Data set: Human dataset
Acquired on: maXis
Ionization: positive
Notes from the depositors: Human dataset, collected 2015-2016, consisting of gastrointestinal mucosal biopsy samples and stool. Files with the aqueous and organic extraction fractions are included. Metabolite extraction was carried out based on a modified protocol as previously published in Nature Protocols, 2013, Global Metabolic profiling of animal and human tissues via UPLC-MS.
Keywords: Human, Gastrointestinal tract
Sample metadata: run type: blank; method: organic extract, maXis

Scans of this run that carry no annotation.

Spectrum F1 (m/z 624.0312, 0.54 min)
LARGE, 30-100%: 622.0284
MEDIUM, 10-30%: 540.0044
SMALL, 0-10%: 477.9877; 558.0151; 475.9919; 393.9692; 624.0317; 455.9855; 413.9755; 415.9708

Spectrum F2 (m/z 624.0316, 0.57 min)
LARGE, 30-100%: 622.0285
MEDIUM, 10-30%: 540.0040
SMALL, 0-10%: 477.9867; 558.0134; 393.9692; 475.9904; 624.0295; 455.9849; 413.9755; 415.9709

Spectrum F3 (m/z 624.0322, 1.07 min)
LARGE, 30-100%: 622.0288
MEDIUM, 10-30%: 540.0046
SMALL, 0-10%: 477.9882; 558.0141; 475.9910; 393.9691; 455.9855; 624.0313; 331.9521; 413.9748

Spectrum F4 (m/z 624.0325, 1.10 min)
LARGE, 30-100%: 622.0284
MEDIUM, 10-30%: 540.0045
SMALL, 0-10%: 477.9867; 558.0145; 475.9909; 393.9690; 455.9855; 624.0320; 331.9516; 415.9707

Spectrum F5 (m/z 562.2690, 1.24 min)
LARGE, 30-100%: 113.0234; 155.0331; 173.0430; 183.0292; 133.0870; 481.2257
MEDIUM, 10-30%: 217.0713; 177.1141; 157.0513; 261.0974

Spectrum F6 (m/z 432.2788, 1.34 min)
LARGE, 30-100%: 133.0865; 177.1111
MEDIUM, 10-30%: 131.0717; 221.1399; 283.1713; 327.2100; 138.0589; 415.2506; 175.0959; 233.1647

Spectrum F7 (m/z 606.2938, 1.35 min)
LARGE, 30-100%: 155.0349; 173.0443; 183.0283; 201.0385; 261.0950; 525.2515; 217.0685; 133.0853; 219.0515
MEDIUM, 10-30%: 545.3333

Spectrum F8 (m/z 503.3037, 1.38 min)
LARGE, 30-100%: 133.0856; 177.1116; 131.0719
MEDIUM, 10-30%: 175.0925; 178.1170; 286.1283; 188.0652; 159.0989; 118.0888; 134.0890

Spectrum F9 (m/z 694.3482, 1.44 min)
LARGE, 30-100%: 133.0858; 201.0390; 155.0344; 113.0233; 243.0879; 261.0961; 503.3028; 177.1104; 173.0449; 305.1240

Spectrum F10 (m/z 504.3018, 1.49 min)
LARGE, 30-100%: 133.0857; 177.1093
MEDIUM, 10-30%: 197.1323; 221.1313; 437.2491; 487.2510; 327.1985; 58.8930; 148.0887; 252.0855

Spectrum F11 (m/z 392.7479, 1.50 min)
LARGE, 30-100%: 133.0862; 149.0239; 102.0671; 146.0962
MEDIUM, 10-30%: 144.0790; 175.0686; 309.1490; 89.0673; 177.1101; 262.1123

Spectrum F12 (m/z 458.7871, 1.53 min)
LARGE, 30-100%: 133.0859; 177.1131; 124.0788
MEDIUM, 10-30%: 102.0688; 156.0987; 131.0726; 155.0994; 103.0414; 190.0891; 263.1474

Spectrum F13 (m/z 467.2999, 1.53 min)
LARGE, 30-100%: 133.0860; 177.1140; 102.0679
MEDIUM, 10-30%: 155.0986; 146.0953; 124.0802; 221.1369; 111.0728; 168.1085
SMALL, 0-10%: 148.0742

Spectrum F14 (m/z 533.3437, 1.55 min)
LARGE, 30-100%: 133.0872; 177.1132; 102.0692
MEDIUM, 10-30%: 221.1390; 199.1279; 155.1004; 124.0809; 117.0921; 146.0952; 144.0776

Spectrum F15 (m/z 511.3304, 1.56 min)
LARGE, 30-100%: 133.0872; 177.1140; 124.0824; 155.0993; 102.0683
MEDIUM, 10-30%: 146.0967; 221.1405; 179.0375; 145.0314; 195.1238

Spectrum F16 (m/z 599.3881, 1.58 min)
LARGE, 30-100%: 133.0884; 177.1148; 155.1000
MEDIUM, 10-30%: 221.1416; 102.0678; 146.0945; 131.0717; 134.0908; 124.0832; 144.0789

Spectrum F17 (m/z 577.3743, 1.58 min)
LARGE, 30-100%: 133.0883; 177.1145; 102.0692; 155.0998
MEDIUM, 10-30%: 146.0945; 124.0818; 175.1046; 249.1349; 101.0615; 221.1519

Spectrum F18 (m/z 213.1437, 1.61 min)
LARGE, 30-100%: 111.0388; 129.0496; 95.0077; 213.1430
MEDIUM, 10-30%: 127.0337; 195.1324; 145.0440; 113.0178; 179.1009; 112.0395

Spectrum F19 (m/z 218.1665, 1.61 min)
LARGE, 30-100%: 218.1659; 147.0811; 160.0878; 146.0740
MEDIUM, 10-30%: 148.0842; 161.0922; 119.0623; 134.0728; 191.1629; 120.0833

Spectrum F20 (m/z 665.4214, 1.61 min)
LARGE, 30-100%: 622.0334
MEDIUM, 10-30%: 133.0874; 540.0030; 177.1131; 623.0385
SMALL, 0-10%: 261.0807; 607.4048; 138.0944; 178.1131; 403.9605

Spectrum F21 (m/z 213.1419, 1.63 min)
LARGE, 30-100%: 111.0376; 129.0488; 95.0070
MEDIUM, 10-30%: 127.0334; 213.1420; 195.1311; 113.0173; 145.0431; 112.0389; 179.0993

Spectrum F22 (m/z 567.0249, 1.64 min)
LARGE, 30-100%: 133.0859; 177.1113; 146.0954; 102.0685; 144.0783; 124.0808; 199.1250; 210.1105; 182.0595; 155.0962

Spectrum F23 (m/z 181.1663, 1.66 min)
LARGE, 30-100%: 181.1657
MEDIUM, 10-30%: 95.0589
SMALL, 0-10%: 109.0750; 96.0648; 123.0898; 125.1028; 165.1330; 176.9261; 134.9383; 165.0675

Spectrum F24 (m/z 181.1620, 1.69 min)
LARGE, 30-100%: 181.1626; 109.0720
MEDIUM, 10-30%: 95.0547
SMALL, 0-10%: 96.0627; 121.0611; 138.0605; 163.0400; 131.0696; 56.9332; 111.0844

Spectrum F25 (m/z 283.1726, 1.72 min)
LARGE, 30-100%: 237.1876
MEDIUM, 10-30%: 209.1934; 238.1892; 121.0718; 109.0719
SMALL, 0-10%: 221.1922; 219.1779; 96.0642; 95.0576; 266.9910

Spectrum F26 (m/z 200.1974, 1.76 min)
LARGE, 30-100%: 142.1570
MEDIUM, 10-30%: 143.1607; 184.0265; 170.0915; 117.9326; 108.0868; 176.9266; 175.0449; 128.9289; 169.0742

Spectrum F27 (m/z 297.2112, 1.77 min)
LARGE, 30-100%: 251.2070
MEDIUM, 10-30%: 297.2122; 235.2126; 252.2104; 209.1957
SMALL, 0-10%: 109.0743; 193.1644; 210.1983; 261.1906; 123.0881

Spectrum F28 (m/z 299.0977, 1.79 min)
LARGE, 30-100%: 251.2015
MEDIUM, 10-30%: 297.2052; 109.0729; 252.2051; 209.1928; 156.1694; 235.2045; 214.9786
SMALL, 0-10%: 196.9674; 178.9584

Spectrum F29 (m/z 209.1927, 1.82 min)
LARGE, 30-100%: 209.1929; 110.0800
MEDIUM, 10-30%: 123.0874
SMALL, 0-10%: 95.0573; 109.0719; 137.1014; 111.0829; 97.0738; 124.0938; 96.0652

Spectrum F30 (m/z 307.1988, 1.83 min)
LARGE, 30-100%: 121.0086; 137.0034; 152.9975
MEDIUM, 10-30%: 118.9923; 122.0100; 171.0053; 123.0060; 155.0119; 205.0999; 203.1308

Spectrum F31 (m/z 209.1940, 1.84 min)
LARGE, 30-100%: 209.1940
MEDIUM, 10-30%: 109.0728; 96.0655
SMALL, 0-10%: 110.0796; 123.0878; 95.0577; 97.0686; 151.1190; 137.1028

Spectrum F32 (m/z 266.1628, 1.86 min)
LARGE, 30-100%: 249.2242; 207.1766; 221.1943; 109.0722
MEDIUM, 10-30%: 193.1640; 250.2272; 223.1720; 137.1027; 247.2038; 108.0888

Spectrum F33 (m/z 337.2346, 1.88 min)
LARGE, 30-100%: 337.2332
MEDIUM, 10-30%: 141.1242; 165.1542; 121.0099; 128.1372; 188.1343; 319.2657; 151.1066; 321.2778; 235.2069

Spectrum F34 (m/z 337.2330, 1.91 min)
LARGE, 30-100%: 337.2327; 155.1349
MEDIUM, 10-30%: 270.2271; 321.2362; 135.0737; 207.1760; 163.1024; 237.2183; 234.1364; 121.0960

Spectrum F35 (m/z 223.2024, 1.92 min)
LARGE, 30-100%: 223.2024
MEDIUM, 10-30%: 110.0772
SMALL, 0-10%: 109.0693; 96.0624; 123.0839; 95.0547; 149.0134; 124.0901; 137.0976; 221.1934

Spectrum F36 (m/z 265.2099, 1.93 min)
LARGE, 30-100%: 265.2093; 249.2158
MEDIUM, 10-30%: 109.0951; 263.1959; 250.2222; 249.1793; 247.2012
SMALL, 0-10%: 190.1443; 220.1917; 123.1075

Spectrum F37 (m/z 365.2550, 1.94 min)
LARGE, 30-100%: 365.2542
MEDIUM, 10-30%: 155.1331; 121.0067; 137.0002; 156.1380; 347.2428; 152.9931
SMALL, 0-10%: 251.1316; 363.1483; 157.0733

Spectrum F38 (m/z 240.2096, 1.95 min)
LARGE, 30-100%: 142.1457; 240.2083; 186.2037
MEDIUM, 10-30%: 184.1887
SMALL, 0-10%: 100.1031; 130.1483; 187.2056; 143.1495; 168.0460; 171.0919

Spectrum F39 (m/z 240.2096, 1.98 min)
LARGE, 30-100%: 238.2130; 184.1872
MEDIUM, 10-30%: 169.0709; 142.1471; 237.2073; 186.2024; 110.0742; 123.0814; 124.0795; 107.0750

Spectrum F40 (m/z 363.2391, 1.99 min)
LARGE, 30-100%: 136.9956; 121.0038; 152.9877
MEDIUM, 10-30%: 155.1292; 251.1240; 233.1173; 124.0637; 347.2730; 344.2748; 155.0047

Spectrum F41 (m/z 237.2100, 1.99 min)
LARGE, 30-100%: 237.2104
MEDIUM, 10-30%: 110.0740; 123.0805
SMALL, 0-10%: 95.0516; 137.0941; 124.0861; 235.2040; 151.1082; 132.0694; 105.0612

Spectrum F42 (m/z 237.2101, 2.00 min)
LARGE, 30-100%: 237.2099
MEDIUM, 10-30%: 110.0739
SMALL, 0-10%: 123.0804; 109.0664; 96.0595; 151.1094; 165.1235; 235.1997; 138.1011; 137.0937

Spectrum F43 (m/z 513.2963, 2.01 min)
LARGE, 30-100%: 239.1251; 511.2753; 133.0746; 169.1416; 177.0957; 283.1469
MEDIUM, 10-30%: 147.1035; 511.2297; 237.2087; 105.0621

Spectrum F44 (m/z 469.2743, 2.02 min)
LARGE, 30-100%: 467.2521; 133.0740; 169.1438; 239.1259; 297.1031; 195.1046
MEDIUM, 10-30%: 163.0999; 155.1278; 253.0834; 147.1033

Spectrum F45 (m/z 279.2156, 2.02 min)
LARGE, 30-100%: 279.2167; 263.2238; 149.0092; 206.1725; 201.0267
MEDIUM, 10-30%: 260.2119; 135.1067; 261.2067; 263.1857; 207.1305

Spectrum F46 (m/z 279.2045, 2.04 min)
LARGE, 30-100%: 206.1636; 279.2062
MEDIUM, 10-30%: 149.0043; 207.1652; 263.2120; 181.0419; 222.1956; 263.1785; 204.1482; 106.0523

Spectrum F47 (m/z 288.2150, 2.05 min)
LARGE, 30-100%: 227.1697; 286.1558; 113.0450; 270.2439; 220.1794; 102.0819; 107.0602; 197.0778; 130.9829
MEDIUM, 10-30%: 171.0534

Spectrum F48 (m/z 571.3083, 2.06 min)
LARGE, 30-100%: 133.0681; 177.0876; 283.1358; 327.1552; 341.1146
MEDIUM, 10-30%: 284.1405; 385.1367; 253.0756; 239.1172; 297.0966

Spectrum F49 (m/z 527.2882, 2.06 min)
LARGE, 30-100%: 239.1158; 133.0674; 283.1346; 177.0873; 297.0959; 341.1154
MEDIUM, 10-30%: 209.0553; 151.0744; 195.0955; 221.1071

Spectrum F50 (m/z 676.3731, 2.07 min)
LARGE, 30-100%: 133.0683; 473.1759; 415.1966; 177.0883
MEDIUM, 10-30%: 221.1083; 474.1786; 385.1343; 297.0977; 659.3493; 416.1979

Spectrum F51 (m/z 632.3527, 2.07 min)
LARGE, 30-100%: 371.1765; 133.0681; 429.1565; 177.0881
MEDIUM, 10-30%: 341.1151; 430.1598; 209.0555; 615.3270; 372.1780; 297.0952

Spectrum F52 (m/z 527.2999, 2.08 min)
LARGE, 30-100%: 133.0707; 239.1210; 283.1418; 177.0910; 525.2763; 297.1020
MEDIUM, 10-30%: 169.1393; 341.1208; 121.0188; 165.0384

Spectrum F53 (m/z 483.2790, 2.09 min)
LARGE, 30-100%: 133.0711; 239.1214; 195.0995; 177.0915
MEDIUM, 10-30%: 253.0806; 481.2551; 169.1373; 151.0792; 297.1016; 165.0400

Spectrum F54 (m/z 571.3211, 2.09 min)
LARGE, 30-100%: 283.1423; 133.0712; 327.1628; 177.0914; 341.1240
MEDIUM, 10-30%: 569.2950; 297.1008; 221.1146; 284.1473; 253.0795

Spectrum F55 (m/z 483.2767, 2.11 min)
LARGE, 30-100%: 195.1000; 133.0702; 239.1189; 177.0921; 481.2577
MEDIUM, 10-30%: 481.2161; 185.1299; 169.1376; 151.0773; 161.1097

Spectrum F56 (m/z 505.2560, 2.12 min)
LARGE, 30-100%: 337.0887
MEDIUM, 10-30%: 338.0902
SMALL, 0-10%: 336.0810; 339.0864; 287.1105; 335.0724; 353.0792; 163.0917; 199.0677; 503.2888

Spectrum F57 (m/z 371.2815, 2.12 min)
LARGE, 30-100%: 268.2303
MEDIUM, 10-30%: 205.0253; 269.2345
SMALL, 0-10%: 95.0750; 211.1785; 165.1070; 240.0989; 254.2197; 226.2289; 252.9543

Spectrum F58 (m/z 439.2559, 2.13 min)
LARGE, 30-100%: 437.2331; 195.0990; 437.1984; 185.1313; 151.0792
MEDIUM, 10-30%: 133.0690; 439.2609; 253.0786; 283.1345; 147.1014

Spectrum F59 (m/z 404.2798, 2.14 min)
LARGE, 30-100%: 346.2454; 286.1609
MEDIUM, 10-30%: 404.2800; 347.2487
SMALL, 0-10%: 287.1665; 402.2763; 252.9489; 230.1039; 174.0883; 266.9671

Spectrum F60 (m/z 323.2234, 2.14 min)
LARGE, 30-100%: 305.2534; 323.2246; 321.2443; 306.2523
MEDIUM, 10-30%: 207.1547; 136.0581; 305.2153; 101.0462; 133.0656; 133.0829
